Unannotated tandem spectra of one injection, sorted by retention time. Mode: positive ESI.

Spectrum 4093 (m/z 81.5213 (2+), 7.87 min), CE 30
<pre>
MZ: 53.039; height: 14
MZ: 56.966; height: 94
MZ: 63.007; height: 13
MZ: 65.994; height: 100
MZ: 71.030; height: 12
MZ: 79.055; height: 64
MZ: 92.621; height: 15
MZ: 95.468; height: 9
MZ: 134.056; height: 10
MZ: 152.302; height: 9
</pre>

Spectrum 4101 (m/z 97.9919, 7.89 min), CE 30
<pre>
MZ: 56.966; height: 100
MZ: 57.046; height: 4
MZ: 65.993; height: 6
MZ: 71.941; height: 15
MZ: 72.938; height: 10
MZ: 74.998; height: 26
MZ: 77.999; height: 13
MZ: 84.003; height: 3
MZ: 86.007; height: 3
MZ: 87.005; height: 65
</pre>

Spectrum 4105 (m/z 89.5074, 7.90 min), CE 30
<pre>
MZ: 56.966; height: 2
MZ: 72.045; height: 100
MZ: 72.082; height: 4
MZ: 73.048; height: 4
</pre>

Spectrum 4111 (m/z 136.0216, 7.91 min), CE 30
<pre>
MZ: 109.011; height: 2
MZ: 136.022; height: 100
</pre>

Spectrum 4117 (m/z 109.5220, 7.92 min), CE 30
<pre>
MZ: 65.993; height: 4
MZ: 67.055; height: 3
MZ: 71.941; height: 9
MZ: 72.938; height: 5
MZ: 74.998; height: 19
MZ: 77.999; height: 23
MZ: 86.007; height: 5
MZ: 87.005; height: 100
MZ: 96.010; height: 5
MZ: 98.014; height: 3
</pre>

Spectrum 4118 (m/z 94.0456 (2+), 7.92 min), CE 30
<pre>
MZ: 59.522; height: 8
MZ: 62.025; height: 13
MZ: 68.527; height: 3
MZ: 71.030; height: 100
MZ: 71.530; height: 13
MZ: 72.029; height: 5
MZ: 80.035; height: 9
MZ: 82.015; height: 6
MZ: 82.538; height: 5
MZ: 100.025; height: 4
</pre>

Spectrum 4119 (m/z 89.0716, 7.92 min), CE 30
<pre>
MZ: 72.045; height: 100
MZ: 89.072; height: 7
</pre>

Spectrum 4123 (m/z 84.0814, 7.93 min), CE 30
<pre>
MZ: 53.003; height: 75
MZ: 56.966; height: 78
MZ: 71.953; height: 100
</pre>

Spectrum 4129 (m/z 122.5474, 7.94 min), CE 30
<pre>
MZ: 56.966; height: 42
MZ: 61.008; height: 5
MZ: 70.013; height: 40
MZ: 79.019; height: 100
MZ: 82.014; height: 2
MZ: 88.024; height: 32
</pre>

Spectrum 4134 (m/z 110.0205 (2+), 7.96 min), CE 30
<pre>
MZ: 71.941; height: 8
MZ: 74.998; height: 15
MZ: 77.501; height: 14
MZ: 77.999; height: 22
MZ: 86.506; height: 48
MZ: 87.005; height: 100
MZ: 87.506; height: 6
MZ: 112.967; height: 44
MZ: 113.964; height: 69
MZ: 131.974; height: 18
</pre>

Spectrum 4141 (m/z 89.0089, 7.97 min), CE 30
<pre>
MZ: 72.045; height: 100
</pre>

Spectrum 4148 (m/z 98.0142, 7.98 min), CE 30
<pre>
MZ: 55.055; height: 3
MZ: 56.966; height: 100
MZ: 57.046; height: 7
MZ: 65.993; height: 3
MZ: 71.941; height: 15
MZ: 72.938; height: 13
MZ: 74.998; height: 23
MZ: 77.999; height: 6
MZ: 81.071; height: 4
MZ: 87.005; height: 55
</pre>

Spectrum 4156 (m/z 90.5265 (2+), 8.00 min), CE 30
<pre>
MZ: 56.966; height: 100
MZ: 58.506; height: 5
MZ: 67.511; height: 14
MZ: 72.045; height: 2
MZ: 72.082; height: 20
MZ: 73.049; height: 14
MZ: 74.049; height: 2
MZ: 76.516; height: 2
MZ: 79.019; height: 5
MZ: 164.929; height: 5
</pre>

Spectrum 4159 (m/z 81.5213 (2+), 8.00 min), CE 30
<pre>
MZ: 53.040; height: 10
MZ: 56.966; height: 75
MZ: 63.007; height: 40
MZ: 65.994; height: 100
MZ: 67.511; height: 15
MZ: 71.030; height: 8
MZ: 79.055; height: 78
MZ: 119.582; height: 9
MZ: 123.471; height: 11
MZ: 157.426; height: 10
</pre>

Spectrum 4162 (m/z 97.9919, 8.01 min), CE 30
<pre>
MZ: 56.966; height: 100
MZ: 57.046; height: 6
MZ: 65.993; height: 3
MZ: 71.941; height: 14
MZ: 74.999; height: 24
MZ: 75.002; height: 3
MZ: 78.000; height: 4
MZ: 81.071; height: 3
MZ: 86.008; height: 3
MZ: 87.005; height: 42
</pre>

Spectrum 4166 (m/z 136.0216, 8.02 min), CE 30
<pre>
MZ: 109.011; height: 2
MZ: 136.022; height: 100
</pre>

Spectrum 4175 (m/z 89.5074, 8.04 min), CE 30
<pre>
MZ: 56.966; height: 2
MZ: 72.045; height: 100
MZ: 72.082; height: 5
MZ: 73.048; height: 4
</pre>

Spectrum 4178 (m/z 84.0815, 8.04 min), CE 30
<pre>
MZ: 52.956; height: 47
MZ: 64.286; height: 53
MZ: 69.806; height: 54
MZ: 71.953; height: 60
MZ: 84.082; height: 100
</pre>

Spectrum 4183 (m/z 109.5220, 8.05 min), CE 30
<pre>
MZ: 65.993; height: 5
MZ: 71.941; height: 10
MZ: 72.938; height: 4
MZ: 74.998; height: 21
MZ: 77.999; height: 21
MZ: 84.004; height: 4
MZ: 86.007; height: 5
MZ: 87.005; height: 100
MZ: 96.010; height: 4
MZ: 98.014; height: 4
</pre>

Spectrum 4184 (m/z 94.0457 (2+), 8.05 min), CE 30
<pre>
MZ: 50.517; height: 2
MZ: 59.522; height: 10
MZ: 62.025; height: 15
MZ: 71.030; height: 100
MZ: 71.530; height: 14
MZ: 72.029; height: 4
MZ: 80.035; height: 9
MZ: 82.015; height: 7
MZ: 82.538; height: 5
MZ: 100.025; height: 4
</pre>

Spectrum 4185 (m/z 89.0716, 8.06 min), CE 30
<pre>
MZ: 72.045; height: 100
MZ: 89.072; height: 7
</pre>

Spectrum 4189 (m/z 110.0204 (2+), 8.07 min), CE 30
<pre>
MZ: 71.941; height: 9
MZ: 74.998; height: 17
MZ: 77.501; height: 19
MZ: 77.999; height: 24
MZ: 86.506; height: 59
MZ: 87.005; height: 100
MZ: 112.967; height: 53
MZ: 113.964; height: 68
MZ: 130.977; height: 6
MZ: 131.974; height: 21
</pre>

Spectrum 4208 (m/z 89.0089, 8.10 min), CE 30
<pre>
MZ: 72.045; height: 100
</pre>

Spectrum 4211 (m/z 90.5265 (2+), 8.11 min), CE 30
<pre>
MZ: 56.966; height: 100
MZ: 58.210; height: 3
MZ: 58.506; height: 7
MZ: 65.039; height: 3
MZ: 67.511; height: 7
MZ: 72.082; height: 21
MZ: 73.049; height: 28
MZ: 76.516; height: 5
MZ: 79.019; height: 7
MZ: 181.523; height: 3
</pre>

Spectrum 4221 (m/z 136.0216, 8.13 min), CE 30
<pre>
MZ: 109.011; height: 2
MZ: 136.022; height: 100
</pre>

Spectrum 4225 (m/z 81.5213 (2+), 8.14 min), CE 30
<pre>
MZ: 56.966; height: 100
MZ: 63.007; height: 42
MZ: 65.994; height: 91
MZ: 67.511; height: 15
MZ: 79.055; height: 69
MZ: 97.370; height: 11
MZ: 97.670; height: 10
MZ: 114.640; height: 10
MZ: 119.673; height: 10
MZ: 127.511; height: 11
</pre>

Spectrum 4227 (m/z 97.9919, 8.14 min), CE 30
<pre>
MZ: 56.966; height: 100
MZ: 57.046; height: 7
MZ: 65.993; height: 3
MZ: 68.974; height: 3
MZ: 71.937; height: 3
MZ: 71.941; height: 15
MZ: 72.938; height: 4
MZ: 74.998; height: 27
MZ: 78.000; height: 4
MZ: 87.005; height: 33
</pre>

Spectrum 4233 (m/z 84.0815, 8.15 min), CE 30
<pre>
MZ: 53.003; height: 40
MZ: 71.953; height: 100
MZ: 72.057; height: 52
MZ: 84.082; height: 60
</pre>

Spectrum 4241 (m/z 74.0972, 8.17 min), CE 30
<pre>
MZ: 74.061; height: 64
MZ: 74.097; height: 100
</pre>

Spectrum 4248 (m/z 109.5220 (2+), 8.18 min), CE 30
<pre>
MZ: 71.941; height: 13
MZ: 74.998; height: 24
MZ: 77.501; height: 23
MZ: 77.999; height: 22
MZ: 86.506; height: 100
MZ: 87.005; height: 97
MZ: 112.967; height: 75
MZ: 113.964; height: 63
MZ: 130.978; height: 8
MZ: 131.974; height: 17
</pre>

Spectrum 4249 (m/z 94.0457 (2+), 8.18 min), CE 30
<pre>
MZ: 58.999; height: 3
MZ: 59.522; height: 9
MZ: 62.025; height: 14
MZ: 71.030; height: 100
MZ: 71.530; height: 14
MZ: 72.029; height: 4
MZ: 80.035; height: 12
MZ: 82.015; height: 7
MZ: 82.538; height: 7
MZ: 100.025; height: 5
</pre>

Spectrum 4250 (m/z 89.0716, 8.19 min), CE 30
<pre>
MZ: 72.045; height: 100
MZ: 89.072; height: 6
</pre>

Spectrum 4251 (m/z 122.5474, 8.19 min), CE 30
<pre>
MZ: 56.966; height: 40
MZ: 61.008; height: 6
MZ: 70.013; height: 36
MZ: 79.019; height: 100
MZ: 82.015; height: 2
MZ: 88.024; height: 32
MZ: 100.025; height: 2
</pre>

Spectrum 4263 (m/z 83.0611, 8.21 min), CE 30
<pre>
MZ: 55.055; height: 78
MZ: 71.030; height: 100
MZ: 80.015; height: 13
MZ: 83.061; height: 47
</pre>

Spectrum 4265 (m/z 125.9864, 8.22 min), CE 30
<pre>
MZ: 56.966; height: 3
MZ: 71.953; height: 5
MZ: 84.960; height: 100
</pre>

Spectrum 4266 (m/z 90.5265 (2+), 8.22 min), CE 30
<pre>
MZ: 56.966; height: 100
MZ: 67.511; height: 13
MZ: 72.082; height: 26
MZ: 72.486; height: 3
MZ: 73.049; height: 20
MZ: 76.516; height: 5
MZ: 79.019; height: 4
MZ: 81.665; height: 3
MZ: 153.247; height: 3
MZ: 164.928; height: 4
</pre>

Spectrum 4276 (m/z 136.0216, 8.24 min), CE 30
<pre>
MZ: 109.011; height: 2
MZ: 136.022; height: 100
</pre>

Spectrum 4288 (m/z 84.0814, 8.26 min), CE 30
<pre>
MZ: 51.806; height: 60
MZ: 53.003; height: 56
MZ: 56.902; height: 58
MZ: 74.277; height: 67
MZ: 74.779; height: 57
MZ: 84.082; height: 100
</pre>

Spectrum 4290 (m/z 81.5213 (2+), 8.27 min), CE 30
<pre>
MZ: 53.039; height: 20
MZ: 56.966; height: 95
MZ: 63.007; height: 23
MZ: 65.994; height: 100
MZ: 79.055; height: 96
MZ: 89.257; height: 13
MZ: 98.042; height: 13
MZ: 115.339; height: 16
MZ: 149.397; height: 13
MZ: 153.839; height: 13
</pre>

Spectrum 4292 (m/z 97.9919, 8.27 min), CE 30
<pre>
MZ: 56.966; height: 100
MZ: 57.046; height: 8
MZ: 59.985; height: 3
MZ: 65.993; height: 3
MZ: 71.941; height: 8
MZ: 74.999; height: 20
MZ: 87.005; height: 26
</pre>

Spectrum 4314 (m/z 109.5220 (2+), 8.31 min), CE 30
<pre>
MZ: 71.941; height: 12
MZ: 74.998; height: 23
MZ: 77.501; height: 27
MZ: 78.000; height: 19
MZ: 86.506; height: 100
MZ: 87.005; height: 83
MZ: 112.967; height: 87
MZ: 113.964; height: 51
MZ: 130.977; height: 11
MZ: 131.974; height: 15
</pre>

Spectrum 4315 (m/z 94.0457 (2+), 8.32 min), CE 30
<pre>
MZ: 59.522; height: 9
MZ: 62.025; height: 15
MZ: 68.527; height: 2
MZ: 71.030; height: 100
MZ: 71.530; height: 14
MZ: 72.029; height: 3
MZ: 80.035; height: 9
MZ: 82.015; height: 6
MZ: 82.538; height: 3
MZ: 100.025; height: 4
</pre>

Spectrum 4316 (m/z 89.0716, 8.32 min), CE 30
<pre>
MZ: 72.045; height: 100
MZ: 89.072; height: 8
</pre>

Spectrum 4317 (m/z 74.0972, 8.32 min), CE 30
<pre>
MZ: 61.062; height: 1
MZ: 74.097; height: 100
</pre>

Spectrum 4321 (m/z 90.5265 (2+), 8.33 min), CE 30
<pre>
MZ: 56.966; height: 100
MZ: 58.505; height: 4
MZ: 65.039; height: 3
MZ: 67.511; height: 16
MZ: 72.082; height: 29
MZ: 73.049; height: 24
MZ: 79.019; height: 18
MZ: 88.024; height: 5
MZ: 92.621; height: 12
MZ: 164.920; height: 5
</pre>

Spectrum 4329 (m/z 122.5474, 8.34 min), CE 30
<pre>
MZ: 56.966; height: 40
MZ: 61.008; height: 5
MZ: 70.013; height: 37
MZ: 79.019; height: 100
MZ: 82.014; height: 2
MZ: 88.024; height: 30
MZ: 100.025; height: 3
</pre>

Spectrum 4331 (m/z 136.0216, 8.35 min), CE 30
<pre>
MZ: 109.011; height: 2
MZ: 136.022; height: 100
</pre>

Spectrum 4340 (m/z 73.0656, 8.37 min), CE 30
<pre>
MZ: 63.829; height: 5
MZ: 73.066; height: 100
</pre>

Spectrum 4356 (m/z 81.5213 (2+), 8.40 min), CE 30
<pre>
MZ: 56.966; height: 71
MZ: 63.007; height: 19
MZ: 64.015; height: 15
MZ: 65.995; height: 100
MZ: 71.030; height: 12
MZ: 79.055; height: 60
MZ: 112.427; height: 11
MZ: 135.222; height: 11
MZ: 148.223; height: 12
MZ: 148.621; height: 10
</pre>

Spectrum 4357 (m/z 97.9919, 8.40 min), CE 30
<pre>
MZ: 55.055; height: 3
MZ: 56.966; height: 100
MZ: 57.046; height: 9
MZ: 65.993; height: 4
MZ: 71.941; height: 10
MZ: 74.998; height: 25
MZ: 76.013; height: 4
MZ: 84.003; height: 6
MZ: 84.087; height: 4
MZ: 87.005; height: 7
</pre>

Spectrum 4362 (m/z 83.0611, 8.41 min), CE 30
<pre>
MZ: 55.055; height: 34
MZ: 62.025; height: 17
MZ: 71.030; height: 100
MZ: 83.061; height: 50
</pre>

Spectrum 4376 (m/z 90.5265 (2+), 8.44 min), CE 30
<pre>
MZ: 56.966; height: 100
MZ: 58.506; height: 4
MZ: 65.039; height: 4
MZ: 67.511; height: 16
MZ: 72.045; height: 4
MZ: 72.082; height: 25
MZ: 73.049; height: 34
MZ: 76.516; height: 5
MZ: 79.019; height: 7
MZ: 88.024; height: 5
</pre>

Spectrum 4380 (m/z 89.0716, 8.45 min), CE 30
<pre>
MZ: 72.045; height: 100
MZ: 89.072; height: 6
</pre>

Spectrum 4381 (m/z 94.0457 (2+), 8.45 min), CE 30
<pre>
MZ: 50.517; height: 2
MZ: 59.522; height: 9
MZ: 62.025; height: 14
MZ: 71.030; height: 100
MZ: 71.530; height: 14
MZ: 72.029; height: 6
MZ: 80.035; height: 11
MZ: 82.015; height: 6
MZ: 82.538; height: 4
MZ: 100.025; height: 5
</pre>

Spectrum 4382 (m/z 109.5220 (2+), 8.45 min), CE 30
<pre>
MZ: 71.941; height: 14
MZ: 74.998; height: 23
MZ: 77.501; height: 27
MZ: 78.000; height: 16
MZ: 86.506; height: 100
MZ: 87.005; height: 57
MZ: 112.967; height: 74
MZ: 113.964; height: 36
MZ: 130.978; height: 9
MZ: 131.974; height: 9
</pre>

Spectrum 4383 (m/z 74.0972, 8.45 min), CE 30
<pre>
MZ: 54.947; height: 1
MZ: 74.097; height: 100
</pre>

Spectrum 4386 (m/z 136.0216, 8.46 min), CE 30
<pre>
MZ: 109.011; height: 2
MZ: 136.022; height: 100
</pre>

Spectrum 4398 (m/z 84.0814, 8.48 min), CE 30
<pre>
MZ: 53.003; height: 86
MZ: 58.943; height: 100
MZ: 80.081; height: 95
MZ: 81.964; height: 100
</pre>

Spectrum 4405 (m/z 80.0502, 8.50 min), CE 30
<pre>
MZ: 53.003; height: 1
MZ: 53.039; height: 2
MZ: 61.011; height: 2
MZ: 63.999; height: 6
MZ: 80.050; height: 100
</pre>

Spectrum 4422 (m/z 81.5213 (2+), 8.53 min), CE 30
<pre>
MZ: 56.966; height: 43
MZ: 63.007; height: 19
MZ: 65.063; height: 10
MZ: 65.995; height: 100
MZ: 67.511; height: 11
MZ: 69.072; height: 12
MZ: 79.055; height: 62
MZ: 96.970; height: 10
MZ: 101.182; height: 10
MZ: 151.817; height: 11
</pre>

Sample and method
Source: Homo sapiens
MS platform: Thermo Q Exactive Orbitrap
Material: cultured cells
Method: positive mode, reversed phase
Time: 24 h
Strain: 5637 bladder cancer cell line
Run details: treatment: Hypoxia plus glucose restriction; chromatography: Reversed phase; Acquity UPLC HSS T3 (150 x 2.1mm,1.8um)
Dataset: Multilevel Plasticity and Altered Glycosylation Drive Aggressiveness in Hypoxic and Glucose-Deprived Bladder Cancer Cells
